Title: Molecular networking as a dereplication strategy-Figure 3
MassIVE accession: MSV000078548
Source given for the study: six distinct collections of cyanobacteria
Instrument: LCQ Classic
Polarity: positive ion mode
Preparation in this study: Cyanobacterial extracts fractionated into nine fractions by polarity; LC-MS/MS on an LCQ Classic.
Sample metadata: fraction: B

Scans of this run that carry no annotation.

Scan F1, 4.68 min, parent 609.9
mz <- c(488.7, 414.6, 372.5, 354.8, 325.4, 307.6, 298.5, 284.6)
h <- c(4.2, 4.7, 7.9, 100.0, 9.9, 7.8, 14.9, 22.2)

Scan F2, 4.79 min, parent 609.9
mz <- c(576.2, 354.7, 321.7, 320.9, 307.7, 298.4, 284.6, 268.6, 238.3)
h <- c(4.9, 100.0, 4.2, 7.1, 15.6, 18.7, 34.7, 9.1, 7.6)

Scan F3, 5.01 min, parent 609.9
mz <- c(488.9, 372.2, 354.8, 322.6, 307.7, 284.7, 238.6)
h <- c(5.5, 5.9, 100.0, 5.4, 10.6, 10.3, 4.9)

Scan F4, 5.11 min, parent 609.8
mz <- c(372.7, 370.9, 354.8, 321.6, 307.6, 284.7, 238.4)
h <- c(4.0, 4.2, 100.0, 4.4, 9.1, 31.2, 10.2)

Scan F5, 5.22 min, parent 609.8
mz <- c(576.8, 414.9, 372.4, 354.8, 325.2, 321.5, 307.7, 298.5, 292.0, 284.7, 269.0, 238.5)
h <- c(9.3, 9.5, 7.5, 100.0, 7.5, 6.3, 29.7, 10.8, 6.2, 26.0, 7.4, 9.0)

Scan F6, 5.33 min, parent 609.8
mz <- c(488.6, 370.5, 354.8, 325.2, 321.3, 307.6, 298.5, 291.8, 284.6, 268.9, 261.2, 237.9)
h <- c(7.5, 6.6, 100.0, 16.9, 4.8, 17.3, 12.2, 4.6, 31.2, 6.5, 9.5, 6.2)

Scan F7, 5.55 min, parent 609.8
mz <- c(488.7, 372.7, 354.8, 354.2, 325.2, 321.6, 321.0, 307.5, 298.7, 292.0, 284.6, 268.7, 238.4)
h <- c(8.2, 6.0, 100.0, 11.3, 4.1, 5.1, 4.2, 8.3, 8.9, 5.5, 23.8, 5.8, 6.9)

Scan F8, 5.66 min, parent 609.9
mz <- c(372.7, 370.4, 354.8, 307.6, 298.4, 284.6, 238.5)
h <- c(5.0, 5.9, 100.0, 7.7, 10.6, 21.2, 5.6)

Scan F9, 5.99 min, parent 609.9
mz <- c(372.4, 354.8, 307.6, 298.9, 298.2, 292.1, 284.6, 268.9, 261.4)
h <- c(6.0, 100.0, 9.8, 5.1, 12.6, 4.7, 14.4, 8.7, 4.4)

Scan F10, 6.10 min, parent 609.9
mz <- c(372.6, 354.8, 325.6, 307.6, 298.7, 284.6, 238.5)
h <- c(8.1, 100.0, 5.2, 12.0, 7.4, 25.6, 4.2)

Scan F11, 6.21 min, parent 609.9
mz <- c(354.8, 325.4, 307.8, 298.5, 284.7, 268.9, 238.5)
h <- c(100.0, 5.9, 6.3, 7.9, 14.0, 10.5, 4.7)

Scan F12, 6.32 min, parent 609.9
mz <- c(372.7, 354.8, 321.6, 309.6, 307.7, 298.8, 284.8, 268.8, 266.8, 238.6)
h <- c(4.6, 100.0, 5.4, 4.5, 10.4, 8.5, 31.6, 11.9, 7.4, 5.8)

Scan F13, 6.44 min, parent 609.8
mz <- c(372.7, 370.8, 354.8, 321.4, 307.6, 298.5, 291.7, 284.7, 266.9)
h <- c(4.3, 7.7, 100.0, 4.0, 17.3, 6.0, 7.5, 15.3, 6.4)

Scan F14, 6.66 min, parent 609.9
mz <- c(576.9, 488.7, 414.7, 372.4, 354.8, 320.8, 307.6, 298.2, 284.6, 268.7, 238.6)
h <- c(4.4, 6.3, 6.8, 4.8, 100.0, 8.9, 28.1, 5.7, 46.9, 11.8, 8.9)

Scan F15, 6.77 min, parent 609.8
mz <- c(354.8, 307.6, 298.5, 284.7, 238.6)
h <- c(100.0, 11.5, 9.7, 26.7, 4.1)

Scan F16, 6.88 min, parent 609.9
mz <- c(372.7, 372.0, 370.6, 354.8, 325.4, 307.7, 298.7, 284.6, 269.0)
h <- c(4.5, 4.5, 5.6, 100.0, 6.7, 11.0, 9.5, 17.0, 8.5)

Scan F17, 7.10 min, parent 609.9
mz <- c(576.8, 372.0, 370.6, 354.8, 307.7, 298.5, 291.9, 284.7, 268.9, 266.7, 261.5, 238.3)
h <- c(7.4, 7.2, 5.9, 100.0, 19.7, 9.4, 5.2, 23.7, 6.8, 4.7, 4.5, 8.2)

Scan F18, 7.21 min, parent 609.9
mz <- c(372.7, 370.6, 354.8, 307.7, 298.5, 284.7, 268.8)
h <- c(4.9, 4.5, 100.0, 15.4, 10.8, 17.3, 8.3)

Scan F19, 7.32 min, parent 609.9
mz <- c(414.9, 372.4, 354.8, 325.3, 307.6, 298.3, 291.8, 284.6, 268.9, 238.5)
h <- c(9.5, 5.4, 100.0, 9.1, 9.5, 16.0, 5.4, 38.8, 5.0, 5.9)

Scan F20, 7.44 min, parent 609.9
mz <- c(488.6, 354.8, 325.0, 307.7, 298.5, 284.6, 268.7, 238.4)
h <- c(6.5, 100.0, 9.0, 14.8, 11.6, 21.5, 7.7, 8.3)

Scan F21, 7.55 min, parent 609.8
mz <- c(441.0, 372.5, 354.7, 307.6, 298.6, 284.6, 266.7, 238.6)
h <- c(6.2, 5.2, 100.0, 9.3, 6.7, 12.8, 11.1, 4.1)

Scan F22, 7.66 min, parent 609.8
mz <- c(372.6, 370.7, 354.8, 325.0, 307.6, 298.6, 284.7, 282.7, 238.5)
h <- c(8.9, 8.3, 100.0, 5.6, 18.5, 7.3, 40.8, 7.5, 12.2)

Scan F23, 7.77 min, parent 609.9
mz <- c(488.8, 354.8, 325.1, 307.6, 298.6, 284.6, 268.8)
h <- c(5.0, 100.0, 6.1, 11.2, 14.1, 20.1, 9.4)

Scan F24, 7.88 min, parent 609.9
mz <- c(414.9, 354.8, 321.4, 307.7, 298.4, 291.8, 284.7, 268.8, 238.5)
h <- c(4.8, 100.0, 6.0, 12.3, 5.4, 4.3, 21.0, 9.1, 5.8)

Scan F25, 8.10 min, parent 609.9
mz <- c(488.8, 441.4, 354.8, 354.2, 325.4, 321.7, 309.3, 307.7, 298.6, 284.6, 268.8, 266.8, 238.4)
h <- c(6.3, 10.6, 100.0, 6.6, 5.1, 5.0, 6.6, 21.2, 17.0, 32.4, 8.0, 7.4, 13.8)

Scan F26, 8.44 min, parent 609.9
mz <- c(414.7, 372.8, 354.8, 325.0, 321.3, 307.6, 298.4, 291.9, 284.6, 268.7, 238.4)
h <- c(4.2, 11.0, 100.0, 4.3, 6.0, 10.6, 6.0, 6.7, 18.0, 8.6, 4.2)

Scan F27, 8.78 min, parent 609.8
mz <- c(576.7, 488.6, 372.4, 354.8, 325.3, 307.7, 298.5, 284.6, 268.9, 238.6)
h <- c(7.7, 7.7, 5.3, 100.0, 12.6, 11.4, 19.1, 12.7, 4.9, 9.9)

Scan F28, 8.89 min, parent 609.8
mz <- c(488.8, 372.5, 354.8, 307.5, 298.4, 291.7, 284.8, 268.7, 238.7)
h <- c(7.4, 7.0, 100.0, 17.2, 11.2, 6.0, 20.5, 9.4, 7.1)

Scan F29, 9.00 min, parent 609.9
mz <- c(372.7, 354.8, 309.3, 307.8, 298.1, 291.9, 284.7, 268.8, 266.8, 238.5)
h <- c(5.2, 100.0, 12.1, 12.7, 8.3, 4.0, 25.1, 11.7, 8.0, 10.1)

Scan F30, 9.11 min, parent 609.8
mz <- c(488.7, 414.7, 354.7, 307.7, 298.5, 284.6, 269.0, 238.3)
h <- c(8.0, 6.3, 100.0, 6.8, 4.2, 20.2, 12.5, 10.5)
